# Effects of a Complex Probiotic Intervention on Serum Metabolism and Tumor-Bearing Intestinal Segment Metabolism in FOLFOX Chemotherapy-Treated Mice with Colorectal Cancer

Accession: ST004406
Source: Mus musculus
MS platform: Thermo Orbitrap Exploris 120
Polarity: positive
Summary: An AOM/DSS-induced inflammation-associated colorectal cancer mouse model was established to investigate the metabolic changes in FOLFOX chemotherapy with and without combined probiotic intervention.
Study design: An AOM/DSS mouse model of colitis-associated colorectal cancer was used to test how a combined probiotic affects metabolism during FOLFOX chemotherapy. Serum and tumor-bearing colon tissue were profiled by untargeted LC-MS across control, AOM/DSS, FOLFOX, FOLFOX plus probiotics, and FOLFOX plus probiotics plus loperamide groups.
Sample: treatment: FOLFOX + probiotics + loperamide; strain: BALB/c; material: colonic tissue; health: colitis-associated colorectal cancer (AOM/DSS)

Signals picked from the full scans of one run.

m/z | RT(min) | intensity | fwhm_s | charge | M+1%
94.925 | 3.02 | 2.4e5 | 4 | - | -
178.863 | 3.02 | 2.4e5 | 6 | - | -
710.793 | 3.02 | 2.4e5 | 3 | - | -
612.817 | 3.02 | 2.4e5 | 6 | - | -
208.013 | 3.02 | 2.3e5 | 5 | - | -
79.990 | 3.02 | 2.3e5 | 7 | - | -
138.931 | 3.02 | 2.2e5 | 5 | - | -
566.708 | 3.02 | 2.1e5 | 5 | - | -
331.822 | 3.02 | 1.7e5 | 6 | - | -
152.022 | 3.02 | 1.6e5 | 6 | - | -
238.913 | 3.04 | 2.5e6 | 4 | - | -
584.814 | 3.04 | 2.5e6 | 3 | - | -
192.906 | 3.04 | 2.5e6 | 5 | - | -
434.867 | 3.04 | 2.2e6 | 3 | - | -
532.845 | 3.04 | 2.1e6 | 3 | - | -
668.737 | 3.04 | 2.0e6 | 3 | 1 | 33
824.778 | 3.04 | 2.0e6 | 3 | - | -
962.679 | 3.04 | 1.9e6 | 3 | - | -
630.809 | 3.04 | 1.9e6 | 3 | - | -
768.700 | 3.04 | 1.7e6 | 3 | 1 | 33
414.897 | 3.04 | 1.4e6 | 4 | - | -
960.690 | 3.04 | 1.4e6 | 3 | - | -
318.878 | 3.04 | 1.3e6 | 3 | - | -
866.687 | 3.04 | 1.3e6 | 3 | - | -
388.860 | 3.04 | 1.2e6 | 3 | - | -
586.812 | 3.04 | 1.2e6 | 3 | - | -
964.661 | 3.04 | 1.2e6 | 3 | - | -
570.761 | 3.04 | 1.0e6 | 5 | - | -
608.718 | 3.04 | 9.9e5 | 4 | - | -
526.772 | 3.04 | 9.4e5 | 4 | - | -
474.803 | 3.04 | 9.3e5 | 3 | - | -
512.874 | 3.04 | 9.2e5 | 3 | - | -
376.825 | 3.04 | 8.9e5 | 3 | - | -
728.760 | 3.04 | 8.6e5 | 3 | - | -
624.749 | 3.04 | 8.4e5 | 3 | - | -
806.655 | 3.04 | 8.4e5 | 3 | - | -
804.672 | 3.04 | 8.3e5 | 3 | - | -
966.643 | 3.04 | 7.2e5 | 3 | - | -
610.851 | 3.04 | 6.6e5 | 3 | - | -
1062.636 | 3.04 | 6.6e5 | 3 | - | -
166.950 | 3.04 | 6.4e5 | 5 | - | -
534.805 | 3.04 | 6.3e5 | 4 | - | -
237.891 | 3.04 | 6.3e5 | 4 | - | -
432.851 | 3.04 | 6.3e5 | 3 | - | -
808.638 | 3.04 | 6.2e5 | 4 | 1 | 37
318.918 | 3.04 | 6.1e5 | 5 | - | -
122.924 | 3.04 | 5.8e5 | 5 | - | -
634.766 | 3.04 | 5.8e5 | 3 | - | -
220.901 | 3.04 | 5.8e5 | 4 | - | -
194.905 | 3.04 | 5.8e5 | 5 | - | -
837.665 | 3.04 | 5.7e5 | 3 | - | -
706.695 | 3.04 | 5.4e5 | 3 | - | -
390.858 | 3.04 | 5.3e5 | 3 | - | -
416.895 | 3.04 | 5.1e5 | 4 | - | -
868.662 | 3.04 | 5.1e5 | 3 | - | -
1064.622 | 3.04 | 4.8e5 | 3 | - | -
610.720 | 3.04 | 4.8e5 | 3 | - | -
572.883 | 3.04 | 4.7e5 | 4 | - | -
490.833 | 3.04 | 4.6e5 | 3 | - | -
294.879 | 3.04 | 4.6e5 | 4 | - | -
867.677 | 3.04 | 4.4e5 | 3 | - | -
887.646 | 3.04 | 4.2e5 | 2 | - | -
335.868 | 3.04 | 4.2e5 | 4 | - | -
722.727 | 3.04 | 4.1e5 | 3 | - | -
885.659 | 3.04 | 3.9e5 | 3 | - | -
650.786 | 3.04 | 3.7e5 | 3 | - | -
514.871 | 3.04 | 3.5e5 | 3 | - | -
433.844 | 3.04 | 3.5e5 | 3 | - | -
788.671 | 3.04 | 3.2e5 | 3 | - | -
739.686 | 3.04 | 2.9e5 | 3 | - | -
320.876 | 3.04 | 2.9e5 | 3 | - | -
389.951 | 3.04 | 2.7e5 | 3 | - | -
308.850 | 3.04 | 2.2e5 | 3 | - | -
516.833 | 3.04 | 2.2e5 | 4 | - | -
362.904 | 3.04 | 2.2e5 | 3 | - | -
492.881 | 3.04 | 2.2e5 | 5 | - | -
334.864 | 3.04 | 2.1e5 | 5 | - | -
630.782 | 3.05 | 2.6e6 | 5 | - | -
274.852 | 3.05 | 1.9e6 | 5 | - | -
532.805 | 3.05 | 1.4e6 | 5 | - | -
334.873 | 3.05 | 1.1e6 | 5 | - | -
140.936 | 3.05 | 1.1e6 | 5 | - | -
632.787 | 3.05 | 8.9e5 | 3 | - | -
534.784 | 3.05 | 6.3e5 | 5 | - | -
212.068 | 3.05 | 5.3e5 | 3 | - | -
378.842 | 3.05 | 4.8e5 | 3 | - | -
738.696 | 3.05 | 4.5e5 | 3 | - | -
730.741 | 3.05 | 3.8e5 | 4 | - | -
434.830 | 3.05 | 3.7e5 | 4 | - | -
380.839 | 3.05 | 3.6e5 | 3 | - | -
476.782 | 3.05 | 2.9e5 | 4 | - | -
536.785 | 3.05 | 2.8e5 | 4 | - | -
574.742 | 3.05 | 2.5e5 | 3 | - | -
614.812 | 3.05 | 2.4e5 | 5 | - | -
636.746 | 3.05 | 2.4e5 | 3 | - | -
432.792 | 3.05 | 2.4e5 | 4 | - | -
77.928 | 3.05 | 2.1e5 | 5 | - | -
180.871 | 3.06 | 2.3e6 | 7 | - | -
632.761 | 3.06 | 1.3e6 | 5 | - | -
374.808 | 3.06 | 1.3e6 | 5 | - | -
670.718 | 3.06 | 9.4e5 | 5 | 1 | 22
182.888 | 3.06 | 7.5e5 | 3 | - | -
510.741 | 3.06 | 7.3e5 | 5 | - | -
280.865 | 3.06 | 5.9e5 | 3 | - | -
572.739 | 3.06 | 5.3e5 | 5 | - | -
276.850 | 3.06 | 5.0e5 | 5 | - | -
476.763 | 3.06 | 4.8e5 | 6 | - | -
376.806 | 3.06 | 4.0e5 | 5 | - | -
512.740 | 3.06 | 3.6e5 | 4 | - | -
224.821 | 3.06 | 3.1e5 | 4 | - | -
416.761 | 3.06 | 2.8e5 | 6 | - | -
293.858 | 3.06 | 2.2e5 | 5 | - | -
771.676 | 3.06 | 2.2e5 | 3 | - | -
282.862 | 3.06 | 2.2e5 | 3 | - | -
150.919 | 3.06 | 1.8e5 | 5 | - | -
732.720 | 3.06 | 1.8e5 | 4 | - | -
412.764 | 3.07 | 2.8e6 | 7 | 1 | 4
86.909 | 3.07 | 2.1e6 | 5 | - | -
474.764 | 3.07 | 1.2e6 | 6 | - | -
634.739 | 3.07 | 6.8e5 | 3 | - | -
222.823 | 3.07 | 6.4e5 | 4 | - | -
672.697 | 3.07 | 5.2e5 | 5 | - | -
810.611 | 3.07 | 3.1e5 | 3 | - | -
512.719 | 3.07 | 2.9e5 | 7 | - | -
184.885 | 3.07 | 2.8e5 | 3 | - | -
468.731 | 3.07 | 2.5e5 | 6 | - | -
246.156 | 3.07 | 2.4e5 | 4 | - | -
98.926 | 3.07 | 2.3e5 | 7 | - | -
234.840 | 3.08 | 8.6e5 | 7 | - | -
636.719 | 3.08 | 5.7e5 | 7 | - | -
674.675 | 3.08 | 5.6e5 | 5 | - | -
574.718 | 3.08 | 4.5e5 | 4 | - | -
138.919 | 3.08 | 4.2e5 | 7 | - | -
536.763 | 3.08 | 3.6e5 | 6 | - | -
774.632 | 3.08 | 3.4e5 | 7 | - | -
120.107 | 3.08 | 3.1e5 | 14 | - | -
140.877 | 3.08 | 2.3e5 | 3 | - | -
550.676 | 3.08 | 2.2e5 | 8 | - | -
814.577 | 3.08 | 1.9e5 | 5 | - | -
874.590 | 3.08 | 1.8e5 | 5 | - | -
612.674 | 3.08 | 1.7e5 | 8 | - | -
836.633 | 3.08 | 1.7e5 | 5 | - | -
370.754 | 3.09 | 2.6e6 | 5 | - | -
414.743 | 3.09 | 1.6e6 | 5 | - | -
476.744 | 3.09 | 1.6e6 | 5 | - | -
376.787 | 3.09 | 1.3e6 | 7 | - | -
276.831 | 3.09 | 1.0e6 | 7 | - | -
416.742 | 3.09 | 7.2e5 | 5 | - | -
129.113 | 3.09 | 6.0e5 | 13 | - | -
452.699 | 3.09 | 5.8e5 | 6 | - | -
378.786 | 3.09 | 5.4e5 | 7 | - | -
318.783 | 3.09 | 4.7e5 | 5 | - | -
454.697 | 3.09 | 3.0e5 | 5 | - | -
278.829 | 3.09 | 2.8e5 | 10 | - | -
438.788 | 3.09 | 2.6e5 | 5 | - | -
680.651 | 3.09 | 2.0e5 | 5 | - | -
102.037 | 3.09 | 1.7e5 | 5 | - | -
552.653 | 3.09 | 1.7e5 | 5 | - | -
638.699 | 3.10 | 1.6e6 | 6 | 1 | 20
162.112 | 3.10 | 1.5e6 | 3 | - | -
576.699 | 3.10 | 1.0e6 | 5 | 1 | 20
676.653 | 3.10 | 9.1e5 | 5 | 1 | 28
514.699 | 3.10 | 7.9e5 | 5 | - | -
174.123 | 3.10 | 5.4e5 | 4 | - | -
776.610 | 3.10 | 5.2e5 | 5 | 1 | 51
538.743 | 3.10 | 4.8e5 | 5 | - | -
120.048 | 3.10 | 3.8e5 | 10 | - | -
120.096 | 3.10 | 3.8e5 | 5 | - | -
120.106 | 3.10 | 3.4e5 | 9 | - | -
338.831 | 3.10 | 3.3e5 | 5 | - | -
131.101 | 3.10 | 2.5e5 | 14 | - | -
121.099 | 3.10 | 2.4e5 | 5 | - | -
736.675 | 3.10 | 2.2e5 | 5 | - | -
262.165 | 3.10 | 2.1e5 | 3 | - | -
98.071 | 3.10 | 1.9e5 | 13 | - | -
372.752 | 3.11 | 1.1e6 | 6 | - | -
478.742 | 3.11 | 7.7e5 | 5 | - | -
738.654 | 3.11 | 5.0e5 | 5 | 1 | 26
876.568 | 3.11 | 4.4e5 | 5 | 1 | 59
516.698 | 3.11 | 4.1e5 | 5 | - | -
838.612 | 3.11 | 4.0e5 | 5 | - | -
614.653 | 3.11 | 3.6e5 | 5 | 1 | 30
840.610 | 3.11 | 3.1e5 | 5 | - | -
120.096 | 3.11 | 2.8e5 | 12 | - | -
477.738 | 3.11 | 2.8e5 | 9 | - | -
540.742 | 3.11 | 2.5e5 | 5 | - | -
622.726 | 3.11 | 2.2e5 | 9 | - | -
816.566 | 3.11 | 2.1e5 | 5 | - | -
374.750 | 3.11 | 2.0e5 | 5 | - | -
714.610 | 3.11 | 1.8e5 | 4 | 1 | 51
978.522 | 3.11 | 1.7e5 | 3 | - | -
780.608 | 3.11 | 1.6e5 | 3 | - | -
660.680 | 3.11 | 1.6e5 | 7 | - | -
415.738 | 3.12 | 4.9e5 | 9 | - | -
260.171 | 3.12 | 3.6e5 | 5 | - | -
354.780 | 3.12 | 3.0e5 | 11 | - | -
417.736 | 3.12 | 2.1e5 | 9 | - | -
396.790 | 3.12 | 2.0e5 | 12 | - | -
114.031 | 3.14 | 2.4e6 | 3 | - | -
118.086 | 3.14 | 1.2e6 | 5 | - | -
218.138 | 3.14 | 8.0e5 | 3 | - | -
142.035 | 3.14 | 2.2e5 | 14 | - | -
335.791 | 3.14 | 1.9e5 | 9 | - | -
122.081 | 3.15 | 6.7e5 | 3 | - | -
333.793 | 3.15 | 5.2e5 | 11 | - | -
125.086 | 3.15 | 3.4e5 | 3 | - | -
161.198 | 3.15 | 2.4e5 | 3 | - | -
377.782 | 3.15 | 2.0e5 | 10 | - | -
274.151 | 3.15 | 1.8e5 | 3 | - | -
398.769 | 3.15 | 1.6e5 | 11 | - | -
167.244 | 3.16 | 1.5e6 | 3 | - | -
83.120 | 3.16 | 9.8e5 | 4 | - | -
170.254 | 3.16 | 3.1e5 | 3 | - | -
130.086 | 3.17 | 7.4e5 | 4 | - | -
146.081 | 3.17 | 6.4e5 | 6 | - | -
177.087 | 3.17 | 4.0e5 | 3 | - | -
217.118 | 3.18 | 2.8e6 | 3 | 1 | 9
131.118 | 3.18 | 7.8e5 | 8 | - | -
120.097 | 3.18 | 2.5e5 | 8 | - | -
260.124 | 3.18 | 2.4e5 | 4 | - | -
194.117 | 3.18 | 1.6e5 | 10 | - | -
196.097 | 3.19 | 1.0e6 | 3 | - | -
332.031 | 3.19 | 6.7e5 | 8 | 1 | 9
276.064 | 3.19 | 5.6e5 | 7 | - | -
277.048 | 3.19 | 3.0e5 | 8 | - | -
186.112 | 3.19 | 2.9e5 | 5 | - | -
369.987 | 3.19 | 2.9e5 | 7 | - | -
285.119 | 3.19 | 2.7e5 | 2 | - | -
259.140 | 3.19 | 2.2e5 | 5 | - | -
302.218 | 3.19 | 2.0e5 | 3 | - | -
226.129 | 3.19 | 1.6e5 | 3 | - | -
184.090 | 3.20 | 1.5e6 | 3 | 1 | 10
283.062 | 3.20 | 1.5e6 | 3 | 1 | 8
201.117 | 3.20 | 8.5e5 | 3 | 1 | 20
298.813 | 3.20 | 7.9e5 | 12 | - | -
195.881 | 3.20 | 4.7e5 | 17 | - | -
228.080 | 3.20 | 4.5e5 | 3 | - | -
88.112 | 3.20 | 3.8e5 | 12 | - | -
212.091 | 3.20 | 3.2e5 | 3 | - | -
157.097 | 3.20 | 3.0e5 | 6 | - | -
300.811 | 3.20 | 2.7e5 | 11 | - | -
277.826 | 3.20 | 2.6e5 | 12 | - | -
195.076 | 3.20 | 1.6e5 | 3 | - | -
188.175 | 3.21 | 1.8e6 | 15 | 1 | 11
198.076 | 3.21 | 7.8e5 | 3 | - | -
207.097 | 3.21 | 5.6e5 | 3 | - | -
199.119 | 3.21 | 4.8e5 | 4 | - | -
216.868 | 3.21 | 3.7e5 | 12 | - | -
144.102 | 3.21 | 3.5e5 | 3 | - | -
117.102 | 3.21 | 3.2e5 | 14 | - | -
120.011 | 3.21 | 2.6e5 | 6 | - | -
174.149 | 3.21 | 2.4e5 | 3 | - | -
99.091 | 3.21 | 2.1e5 | 14 | - | -
85.076 | 3.21 | 1.8e5 | 8 | - | -
399.764 | 3.21 | 1.6e5 | 8 | - | -
118.086 | 3.23 | 2.2e6 | 9 | 1 | 6
104.070 | 3.23 | 1.7e6 | 3 | - | -
70.065 | 3.23 | 1.3e6 | 14 | 1 | 7
148.097 | 3.23 | 1.3e6 | 8 | 1 | 7
74.096 | 3.23 | 1.2e6 | 11 | 1 | 5
112.087 | 3.23 | 1.1e6 | 14 | 1 | 6
132.102 | 3.23 | 1.1e6 | 10 | - | -
188.103 | 3.23 | 4.7e5 | 3 | - | -
225.207 | 3.23 | 3.8e5 | 14 | - | -
172.071 | 3.23 | 3.5e5 | 4 | - | -
259.038 | 3.23 | 2.7e5 | 8 | - | -
177.125 | 3.23 | 2.3e5 | 3 | - | -
151.061 | 3.23 | 2.1e5 | 18 | - | -
100.075 | 3.23 | 2.0e5 | 9 | - | -
130.159 | 3.23 | 1.8e5 | 11 | - | -
516.314 | 3.23 | 1.7e5 | 3 | - | -
111.091 | 3.23 | 1.7e5 | 13 | - | -
129.138 | 3.23 | 1.6e5 | 14 | - | -
230.186 | 3.24 | 1.8e6 | 5 | 1 | 13
173.103 | 3.24 | 1.8e6 | 7 | 1 | 6
165.051 | 3.24 | 1.7e6 | 14 | 1 | 11
241.154 | 3.24 | 9.7e5 | 14 | 1 | 12
75.055 | 3.24 | 9.2e5 | 12 | - | -
109.076 | 3.24 | 8.5e5 | 6 | - | -
160.108 | 3.24 | 7.5e5 | 4 | - | -
97.076 | 3.24 | 7.2e5 | 10 | - | -
216.123 | 3.24 | 6.6e5 | 3 | - | -
156.149 | 3.24 | 6.2e5 | 16 | 1 | 9
245.160 | 3.24 | 5.4e5 | 4 | - | -
127.123 | 3.24 | 4.7e5 | 13 | - | -
274.274 | 3.24 | 4.0e5 | 14 | 1 | 19
179.118 | 3.24 | 2.2e5 | 9 | - | -
317.819 | 3.24 | 1.8e5 | 6 | - | -
114.055 | 3.24 | 1.8e5 | 7 | - | -
182.081 | 3.24 | 1.7e5 | 10 | - | -
83.060 | 3.25 | 2.1e6 | 14 | 1 | 5
147.076 | 3.25 | 1.9e6 | 5 | 1 | 5
140.002 | 3.25 | 9.6e5 | 14 | - | -
181.028 | 3.25 | 8.2e5 | 14 | 1 | 8
171.149 | 3.25 | 7.9e5 | 14 | - | -
162.899 | 3.25 | 4.3e5 | 14 | - | -
320.163 | 3.25 | 3.8e5 | 3 | - | -
124.024 | 3.25 | 3.6e5 | 12 | - | -
194.084 | 3.25 | 3.3e5 | 3 | - | -
140.118 | 3.25 | 2.5e5 | 8 | - | -
222.988 | 3.25 | 2.5e5 | 3 | - | -
282.839 | 3.25 | 2.4e5 | 6 | - | -
102.127 | 3.25 | 2.3e5 | 12 | - | -
148.060 | 3.25 | 1.9e5 | 8 | - | -
360.955 | 3.25 | 1.8e5 | 4 | - | -
111.055 | 3.25 | 1.7e5 | 8 | - | -
125.107 | 3.25 | 1.6e5 | 10 | - | -
144.982 | 3.26 | 9.6e5 | 8 | - | -
129.066 | 3.26 | 6.0e5 | 4 | - | -
215.139 | 3.26 | 5.0e5 | 9 | - | -
146.980 | 3.26 | 4.9e5 | 8 | - | -
136.062 | 3.26 | 4.0e5 | 8 | - | -
152.070 | 3.26 | 3.3e5 | 8 | - | -
106.086 | 3.26 | 2.5e5 | 8 | - | -
88.076 | 3.26 | 2.3e5 | 7 | - | -
129.102 | 3.26 | 1.9e5 | 10 | - | -
315.177 | 3.26 | 1.9e5 | 3 | - | -
103.050 | 3.27 | 1.0e6 | 3 | - | -
128.070 | 3.27 | 7.6e5 | 5 | - | -
84.081 | 3.27 | 4.7e5 | 10 | - | -
258.144 | 3.27 | 4.5e5 | 3 | - | -
170.117 | 3.27 | 4.0e5 | 4 | - | -
292.175 | 3.27 | 3.0e5 | 3 | - | -
145.133 | 3.27 | 2.3e5 | 8 | - | -
127.097 | 3.27 | 2.2e5 | 9 | - | -
314.171 | 3.27 | 2.0e5 | 4 | - | -
74.071 | 3.27 | 1.8e5 | 9 | - | -
288.203 | 3.29 | 1.9e6 | 3 | - | -
114.066 | 3.29 | 1.7e6 | 14 | - | -
72.081 | 3.29 | 1.4e6 | 8 | - | -
89.107 | 3.29 | 1.3e6 | 9 | - | -
276.166 | 3.29 | 1.1e6 | 3 | - | -
218.113 | 3.29 | 1.0e6 | 2 | - | -
213.123 | 3.29 | 6.4e5 | 4 | - | -
193.126 | 3.29 | 5.6e5 | 3 | - | -
317.193 | 3.29 | 4.8e5 | 8 | - | -
86.060 | 3.29 | 4.5e5 | 3 | - | -
86.096 | 3.29 | 4.3e5 | 8 | - | -
145.108 | 3.29 | 3.7e5 | 8 | - | -
178.107 | 3.29 | 3.7e5 | 3 | - | -
177.087 | 3.29 | 3.7e5 | 3 | - | -
258.110 | 3.29 | 3.6e5 | 3 | - | -
182.092 | 3.29 | 3.6e5 | 3 | - | -
255.145 | 3.29 | 3.5e5 | 8 | - | -
239.102 | 3.29 | 3.4e5 | 3 | - | -
357.224 | 3.29 | 2.9e5 | 3 | - | -
205.118 | 3.29 | 2.6e5 | 8 | - | -
198.123 | 3.29 | 2.5e5 | 9 | - | -
123.940 | 3.29 | 2.4e5 | 4 | - | -
216.134 | 3.29 | 2.3e5 | 8 | - | -
269.160 | 3.29 | 2.1e5 | 3 | - | -
163.050 | 3.29 | 2.0e5 | 7 | - | -
229.154 | 3.29 | 1.9e5 | 14 | - | -
165.065 | 3.29 | 1.9e5 | 8 | - | -
312.191 | 3.29 | 1.7e5 | 2 | - | -
228.159 | 3.29 | 1.7e5 | 3 | - | -
197.139 | 3.29 | 1.6e5 | 6 | - | -
227.139 | 3.29 | 1.6e5 | 9 | - | -
147.113 | 3.29 | 1.6e5 | 3 | - | -
326.207 | 3.29 | 1.6e5 | 4 | - | -
142.134 | 3.29 | 1.6e5 | 8 | - | -
188.128 | 3.30 | 9.1e5 | 3 | - | -
78.956 | 3.30 | 8.1e5 | 6 | - | -
203.139 | 3.30 | 6.5e5 | 3 | - | -
230.113 | 3.30 | 6.0e5 | 3 | - | -
157.083 | 3.30 | 5.6e5 | 3 | - | -
227.114 | 3.30 | 5.3e5 | 3 | - | -
107.967 | 3.30 | 4.7e5 | 6 | - | -
203.150 | 3.30 | 2.4e5 | 3 | - | -
266.865 | 3.30 | 2.2e5 | 3 | - | -
184.060 | 3.30 | 2.0e5 | 2 | - | -
345.947 | 3.31 | 2.0e6 | 2 | - | -
144.927 | 3.31 | 1.8e6 | 9 | - | -
279.975 | 3.31 | 1.6e6 | 3 | - | -
250.892 | 3.31 | 1.2e6 | 2 | - | -
385.940 | 3.31 | 9.9e5 | 3 | - | -
361.978 | 3.31 | 9.7e5 | 3 | - | -
387.235 | 3.31 | 5.5e5 | 2 | - | -
184.920 | 3.31 | 5.2e5 | 5 | - | -
332.894 | 3.31 | 4.9e5 | 13 | - | -
144.048 | 3.31 | 4.6e5 | 6 | - | -
174.011 | 3.31 | 4.3e5 | 3 | - | -
155.081 | 3.31 | 2.6e5 | 3 | - | -
321.986 | 3.32 | 1.1e6 | 3 | - | -
256.014 | 3.32 | 7.3e5 | 3 | - | -
132.036 | 3.32 | 6.6e5 | 5 | - | -
132.089 | 3.32 | 6.0e5 | 3 | - | -
451.911 | 3.32 | 5.8e5 | 4 | - | -
247.004 | 3.32 | 4.1e5 | 15 | - | -
467.942 | 3.32 | 4.0e5 | 4 | - | -
266.923 | 3.32 | 3.2e5 | 10 | - | -
120.966 | 3.32 | 2.8e5 | 6 | - | -
298.025 | 3.33 | 1.3e6 | 3 | - | -
504.888 | 3.33 | 1.1e6 | 8 | - | -
216.022 | 3.33 | 1.1e6 | 4 | - | -
202.969 | 3.33 | 9.6e5 | 4 | - | -
146.019 | 3.33 | 7.7e5 | 7 | - | -
586.891 | 3.33 | 5.3e5 | 7 | - | -
254.983 | 3.33 | 4.3e5 | 3 | - | -
544.906 | 3.33 | 4.3e5 | 7 | - | -
